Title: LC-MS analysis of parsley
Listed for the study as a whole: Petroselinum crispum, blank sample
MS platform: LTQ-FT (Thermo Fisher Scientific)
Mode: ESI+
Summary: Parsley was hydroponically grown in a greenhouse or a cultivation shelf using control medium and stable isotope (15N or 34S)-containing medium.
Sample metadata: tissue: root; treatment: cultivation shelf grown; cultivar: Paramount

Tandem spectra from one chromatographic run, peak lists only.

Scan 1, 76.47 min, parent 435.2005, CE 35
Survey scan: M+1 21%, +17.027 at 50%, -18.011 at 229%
other peaks (<10%): 150.9903,187.1722,205.1273,231.0820,245.2396,255.1092,259.2037,269.1474,291.2039,293.2033,339.3183,347.3058,375.2108,389.3669,399.2185,407.2626 | main peaks (>10%): 309.1232,417.2220

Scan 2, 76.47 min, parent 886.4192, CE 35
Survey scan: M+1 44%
main peaks (>10%): 296.1780,411.2961,510.2961,565.3081,611.3469,621.6155,685.4374,694.4791,695.9753,709.7409,738.0754,765.7570,803.7841,838.8106,841.3253,842.5381,867.6853,868.3631

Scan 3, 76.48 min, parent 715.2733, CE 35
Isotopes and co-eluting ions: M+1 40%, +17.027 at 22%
main peaks (>10%): 371.3543,385.1743,401.4285,410.4067,471.4094,473.2604,553.4156,567.3566,585.4788,586.4180,594.3545,630.6800,655.0799,655.6878,679.5179,696.4634,697.5095,700.3973

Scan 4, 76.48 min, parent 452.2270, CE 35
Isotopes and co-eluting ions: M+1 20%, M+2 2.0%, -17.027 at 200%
other peaks (<10%): 311.3827,399.3113,433.1027 | main peaks (>10%): 417.1820,434.1524,434.9605

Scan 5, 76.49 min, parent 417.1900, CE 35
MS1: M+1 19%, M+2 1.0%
main peaks (>10%): 157.0458,171.0292,185.1598,199.2153,203.0149,213.1857,223.1860,227.1908,241.1787,245.1378,281.2628,293.2428,319.2394,329.2063,333.1532,357.2836,389.2790,399.3394

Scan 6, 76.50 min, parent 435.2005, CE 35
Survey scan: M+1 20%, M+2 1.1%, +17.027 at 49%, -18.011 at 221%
other peaks (<10%): 151.0238,231.1094,245.1542,254.9581,259.2082,269.1548,291.2163,293.1682,339.1783,347.3141,375.3188,389.2639,399.2530,403.3748,407.3144 | main peaks (>10%): 205.1350,309.1986,417.2491

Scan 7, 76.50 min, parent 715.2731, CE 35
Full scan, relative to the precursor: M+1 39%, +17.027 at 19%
main peaks (>10%): 327.3007,471.3580,485.4977,503.4131,533.3579,543.4570,567.4586,583.5178,586.5117,595.7256,599.6071,603.3270,641.5711,654.5283,681.4398,683.6058,696.4962,697.5162

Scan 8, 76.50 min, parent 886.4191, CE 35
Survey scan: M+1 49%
main peaks (>10%): 415.3475,521.3090,527.2643,558.5933,575.1177,627.3767,648.5473,669.2889,671.8113,683.4498,697.4417,705.3763,715.7157,739.1331,842.9233,853.6245,867.5590,868.5111

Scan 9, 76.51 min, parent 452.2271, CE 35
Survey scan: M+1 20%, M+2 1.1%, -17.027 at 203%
other peaks (<10%): 399.2790,433.4403 | main peaks (>10%): 417.1993,434.2951,434.9850

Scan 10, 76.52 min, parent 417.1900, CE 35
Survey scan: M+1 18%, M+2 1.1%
main peaks (>10%): 156.9521,169.1629,171.1118,185.0934,199.1085,203.0825,213.1313,227.1805,241.2126,245.1437,281.1973,293.2455,319.1855,329.3082,333.2402,357.2666,389.3187,399.2455

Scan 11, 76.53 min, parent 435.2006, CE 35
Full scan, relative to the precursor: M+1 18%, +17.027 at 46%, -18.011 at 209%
other peaks (<10%): 151.1214,231.0271,245.2005,255.2006,259.1920,269.1138,281.1951,291.1618,293.2061,339.2856,347.2198,375.3449,389.3352,399.3477,407.4072 | main peaks (>10%): 205.1966,309.2540,417.2354

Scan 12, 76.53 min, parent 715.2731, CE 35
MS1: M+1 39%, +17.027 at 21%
main peaks (>10%): 322.4001,475.4344,513.8066,543.5551,568.5201,571.4886,574.9688,577.6110,585.5200,599.6747,609.6282,655.4511,669.4199,687.7111,690.7051,695.9793,696.9176,697.5421

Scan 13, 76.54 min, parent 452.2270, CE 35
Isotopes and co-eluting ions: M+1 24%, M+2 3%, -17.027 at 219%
other peaks (<10%): 311.3594,399.2575,433.4807 | main peaks (>10%): 417.2066,434.3136,435.0555

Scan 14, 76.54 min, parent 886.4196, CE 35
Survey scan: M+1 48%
main peaks (>10%): 483.4991,501.5334,543.5182,555.3593,625.2703,627.2432,674.3055,726.3968,738.5989,766.4033,797.8843,811.6451,814.8578,825.2501,826.7282,841.7812,849.9953,868.4733

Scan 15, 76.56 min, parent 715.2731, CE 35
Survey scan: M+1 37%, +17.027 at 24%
main peaks (>10%): 469.6866,521.5363,539.5110,557.6553,568.5316,569.4374,582.4340,585.7045,586.3387,621.7320,623.7939,651.2776,655.5475,683.8622,686.1837,697.4753,698.7028,700.3898

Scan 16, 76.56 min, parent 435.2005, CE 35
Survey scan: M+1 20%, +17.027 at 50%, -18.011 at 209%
other peaks (<10%): 151.0255,245.2229,255.0630,259.2191,269.1639,291.1661,293.0754,329.1567,339.3220,347.3043,375.3235,389.3424,399.2160,403.3566,407.4052 | main peaks (>10%): 205.1609,309.2480,417.2461

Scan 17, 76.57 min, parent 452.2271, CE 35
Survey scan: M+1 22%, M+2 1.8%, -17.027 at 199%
other peaks (<10%): 311.3345,399.2439,416.6576,433.4387,434.0997 | main peaks (>10%): 417.3353,434.8672

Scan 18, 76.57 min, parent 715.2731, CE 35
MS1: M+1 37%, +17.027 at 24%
main peaks (>10%): 327.2788,354.1610,371.2025,399.3776,453.5120,498.1345,551.6600,569.4396,586.7988,587.5618,632.7540,641.4288,653.6810,654.6041,661.6552,697.6147,698.3683,699.5258

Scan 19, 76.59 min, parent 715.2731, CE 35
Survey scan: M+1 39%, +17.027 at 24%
main peaks (>10%): 294.3006,307.0320,351.3154,439.4728,464.0833,483.3825,491.5518,551.6975,583.7381,585.4805,601.4694,602.1854,655.5547,679.0051,687.4618,696.4260,697.5267,699.0797

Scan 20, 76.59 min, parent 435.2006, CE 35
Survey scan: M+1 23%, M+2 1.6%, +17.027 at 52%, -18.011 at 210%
other peaks (<10%): 231.0859,245.1917,259.2722,269.2047,283.1444,291.2421,293.0724,329.2855,339.3032,347.3186,375.3808,389.2339,399.3954,403.3899,407.2802 | main peaks (>10%): 205.1573,309.1996,417.2328

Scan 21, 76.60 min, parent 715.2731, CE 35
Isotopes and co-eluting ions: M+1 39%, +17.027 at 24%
main peaks (>10%): 399.3668,461.4182,485.3773,498.8415,528.4998,555.4827,568.9597,569.5639,587.4484,640.9565,641.6456,655.7844,669.6989,671.5423,679.8268,697.7095,698.4797,699.4373

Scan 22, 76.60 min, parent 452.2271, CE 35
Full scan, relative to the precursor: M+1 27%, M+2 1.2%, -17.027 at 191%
other peaks (<10%): 311.3874,399.3179 | main peaks (>10%): 417.1725,433.7109,434.8671

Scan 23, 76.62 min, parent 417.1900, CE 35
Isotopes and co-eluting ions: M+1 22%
main peaks (>10%): 157.0957,171.0831,197.0719,199.1580,203.0957,213.1603,227.1972,241.1602,245.2326,281.1727,293.2741,305.1864,319.1770,329.2805,333.2701,357.2925,389.3920,399.3495

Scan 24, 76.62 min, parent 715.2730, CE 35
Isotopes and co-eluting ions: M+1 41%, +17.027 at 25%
main peaks (>10%): 255.9799,324.1139,393.4481,483.3971,485.5118,534.3564,557.6413,585.4249,586.4933,632.6874,641.4666,655.3743,657.2653,671.5172,679.4459,687.3997,696.5735,697.5587

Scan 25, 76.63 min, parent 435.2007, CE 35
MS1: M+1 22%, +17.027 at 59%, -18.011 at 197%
other peaks (<10%): 151.0822,215.1102,231.0962,245.2774,259.2624,269.1808,291.2406,293.2016,339.3469,347.2236,375.3385,389.3981,399.2564,403.2840,407.3157 | main peaks (>10%): 205.1469,309.1612,417.2246

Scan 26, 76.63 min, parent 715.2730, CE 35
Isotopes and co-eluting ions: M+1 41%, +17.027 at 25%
main peaks (>10%): 355.0768,371.1373,399.3417,409.4033,453.4184,569.3343,582.3627,586.8537,587.6462,595.3137,641.4423,655.3594,671.6426,680.4965,697.5060,698.3064,698.9836,699.6486

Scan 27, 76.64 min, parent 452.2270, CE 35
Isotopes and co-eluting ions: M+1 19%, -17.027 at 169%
other peaks (<10%): 311.3135,399.2529,433.2344,433.8553 | main peaks (>10%): 417.1908,434.8203

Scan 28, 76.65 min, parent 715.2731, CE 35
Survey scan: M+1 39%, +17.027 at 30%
main peaks (>10%): 233.2126,300.3344,361.3452,396.9841,473.2434,558.3593,567.5839,568.4354,583.3796,586.8030,655.1897,683.1789,690.4673,693.1177,696.4563,697.4540,698.7084,707.4664

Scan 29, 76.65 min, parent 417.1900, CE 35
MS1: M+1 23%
main peaks (>10%): 153.0606,157.1479,169.0022,170.8991,203.1885,213.0958,227.1443,241.2292,245.1256,263.0991,281.2492,305.2149,319.1538,329.2570,333.1590,357.3242,389.4334,399.3065

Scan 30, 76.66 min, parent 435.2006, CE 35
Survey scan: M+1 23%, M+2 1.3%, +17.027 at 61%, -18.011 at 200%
other peaks (<10%): 151.0228,187.1394,245.0992,263.1065,269.1093,291.1710,293.2288,339.2226,347.2274,355.3248,375.2880,399.2233 | main peaks (>10%): 205.1849,309.1884,389.3853,403.2921,416.6568,417.2825
